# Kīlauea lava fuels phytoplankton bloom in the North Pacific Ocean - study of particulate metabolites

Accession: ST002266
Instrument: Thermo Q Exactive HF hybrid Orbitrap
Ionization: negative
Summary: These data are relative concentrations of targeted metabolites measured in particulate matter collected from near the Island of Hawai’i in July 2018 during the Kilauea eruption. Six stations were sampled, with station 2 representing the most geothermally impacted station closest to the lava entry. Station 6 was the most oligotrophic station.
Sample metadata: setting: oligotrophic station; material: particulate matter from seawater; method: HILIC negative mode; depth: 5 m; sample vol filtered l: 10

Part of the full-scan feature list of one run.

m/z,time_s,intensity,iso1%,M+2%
98.9632,1059,5.1e5,-,-
97.9583,1059,4.7e5,-,-
164.9344,1059,4.5e5,-,-
112.9362,1060,3.6e5,-,-
106.0400,1067,6.5e5,-,-
60.9830,1068,6.9e5,-,-
61.1146,1068,4.1e5,-,-
134.9809,1071,7.9e5,-,-
76.9902,1072,1.4e6,-,-
102.9876,1072,9.2e5,-,-
60.8695,1075,4.1e5,-,-
61.1146,1078,4.0e5,-,-
106.0400,1081,7.4e5,-,-
133.9842,1085,7.8e5,-,-
60.9831,1088,6.8e5,-,-
60.9830,1094,6.7e5,-,-
116.9275,1095,8.2e5,-,-
61.0011,1095,5.7e5,-,-
60.8695,1097,3.9e5,-,-
106.0400,1098,1.1e6,-,-
109.0396,1098,4.2e5,-,-
80.9640,1104,6.2e5,-,-
114.9351,1107,3.8e5,-,-
61.0010,1108,5.2e5,-,-
61.1146,1114,4.7e5,-,-
133.9841,1115,7.8e5,-,-
106.0400,1119,1.2e6,5,-
107.0352,1119,5.7e5,-,-
83.0239,1119,5.0e5,-,-
109.0397,1119,4.1e5,-,-
61.1141,1119,3.8e5,-,-
60.8694,1121,4.0e5,-,-
61.1146,1122,4.3e5,-,-
60.9828,1124,5.8e5,-,-
102.9876,1125,1.0e6,-,-
94.9795,1129,1.6e6,-,-
114.9352,1129,3.7e5,-,-
96.9590,1130,1.5e6,-,-
60.9828,1132,6.1e5,-,-
238.8918,1137,9.4e5,-,-
61.1145,1137,4.0e5,-,-
60.8696,1137,4.0e5,-,-
96.9590,1137,1.2e6,-,-
60.8698,1146,3.9e5,-,-
109.0396,1148,4.0e5,-,-
60.9831,1148,6.7e5,-,-
116.9275,1148,6.4e5,-,-
106.0400,1149,7.9e5,-,-
61.1146,1151,3.8e5,-,-
114.9351,1153,3.6e5,-,-
132.9834,1160,2.7e6,-,-
60.8694,1160,3.6e5,-,-
75.9934,1163,1.2e6,-,-
114.9352,1164,4.0e5,-,-
76.9902,1165,1.4e6,-,-
60.9830,1170,8.1e5,-,-
60.8695,1171,3.7e5,-,-
107.0352,1173,4.5e5,-,-
114.9352,1174,3.8e5,-,-
60.9830,1175,5.8e5,-,-
60.9837,1179,4.2e5,-,-
61.1146,1182,4.4e5,-,-
60.8695,1182,4.2e5,-,-
61.9952,1183,5.7e6,-,-
212.0748,1184,8.0e7,10,5
156.0117,1184,8.5e6,6,4
80.9640,1184,1.0e6,-,-
210.0593,1184,4.9e5,-,-
107.0352,1186,1.1e6,-,-
83.0239,1186,9.0e5,-,-
109.0397,1186,7.0e5,-,-
145.0511,1186,4.0e5,-,-
132.0558,1186,4.0e5,-,-
68.0129,1186,3.9e5,-,-
91.0290,1186,3.6e5,-,-
60.9831,1188,6.3e5,-,-
60.9825,1191,4.6e5,-,-
114.9352,1191,3.8e5,-,-
106.0400,1193,2.2e6,-,-
83.0239,1193,9.4e5,-,-
109.0397,1193,6.9e5,-,-
65.0133,1193,5.3e5,-,-
91.0290,1193,4.0e5,-,-
215.0740,1197,3.7e5,-,-
61.1146,1199,4.5e5,-,-
96.9590,1202,8.5e5,-,-
83.0239,1202,7.1e5,-,-
109.0397,1202,5.5e5,-,-
226.0542,1202,4.3e5,-,-
60.9830,1203,5.9e5,-,-
60.8696,1207,3.7e5,-,-
61.1146,1212,4.1e5,-,-
109.0397,1213,4.7e5,-,-
107.0352,1213,4.7e5,-,-
206.9522,1214,4.3e5,-,-
94.9795,1217,1.3e6,-,-
60.9831,1220,6.0e5,-,-
61.1145,1220,4.7e5,-,-
61.0012,1220,4.1e5,-,-
94.9795,1221,1.3e6,-,-
106.0400,1221,1.2e6,-,-
107.0352,1221,5.5e5,-,-
114.9352,1222,3.6e5,-,-
60.9831,1228,6.5e5,-,-
60.8695,1229,4.4e5,-,-
132.9834,1233,2.8e6,-,-
61.1146,1235,4.6e5,-,-
94.9795,1236,1.3e6,-,-
61.1145,1240,4.4e5,-,-
190.9745,1241,6.5e5,-,-
62.9961,1242,4.2e6,-,-
60.8700,1243,4.1e5,-,-
76.9902,1245,1.5e6,-,-
74.9926,1246,9.2e6,-,-
94.9795,1247,1.4e6,-,-
61.1146,1251,4.9e5,-,-
60.9831,1252,6.6e5,-,-
62.9961,1253,4.3e6,-,-
133.9842,1253,8.3e5,-,-
60.9829,1256,5.9e5,-,-
60.8695,1257,4.4e5,-,-
75.9934,1258,1.3e6,-,-
80.9640,1258,8.4e5,-,-
157.0150,1258,4.7e5,-,-
114.9351,1260,3.7e5,-,-
134.9810,1263,8.7e5,-,-
106.0400,1265,3.1e6,-,-
107.0352,1265,1.6e6,-,-
83.0239,1265,1.4e6,-,-
109.0397,1265,1.4e6,-,-
65.0133,1265,7.0e5,-,-
68.0129,1265,7.0e5,-,-
145.0512,1265,6.8e5,-,-
91.0290,1265,6.5e5,-,-
132.0558,1265,5.4e5,-,-
92.0243,1265,4.9e5,-,-
82.0287,1265,4.6e5,-,-
148.0508,1265,4.3e5,-,-
131.0354,1265,3.9e5,-,-
136.0507,1265,3.8e5,-,-
102.9876,1266,1.3e6,-,-
61.1145,1268,4.6e5,-,-
90.9702,1270,4.3e6,-,-
60.9831,1270,6.1e5,-,-
114.9352,1274,4.0e5,-,-
148.9611,1276,1.1e6,-,-
60.9833,1278,6.9e5,-,-
61.1145,1278,4.4e5,-,-
60.8695,1278,4.2e5,-,-
61.0006,1282,6.7e5,-,-
76.9902,1285,1.5e6,-,-
114.9352,1286,4.6e5,-,-
160.9785,1287,4.3e5,-,-
137.9397,1288,1.3e6,5,15
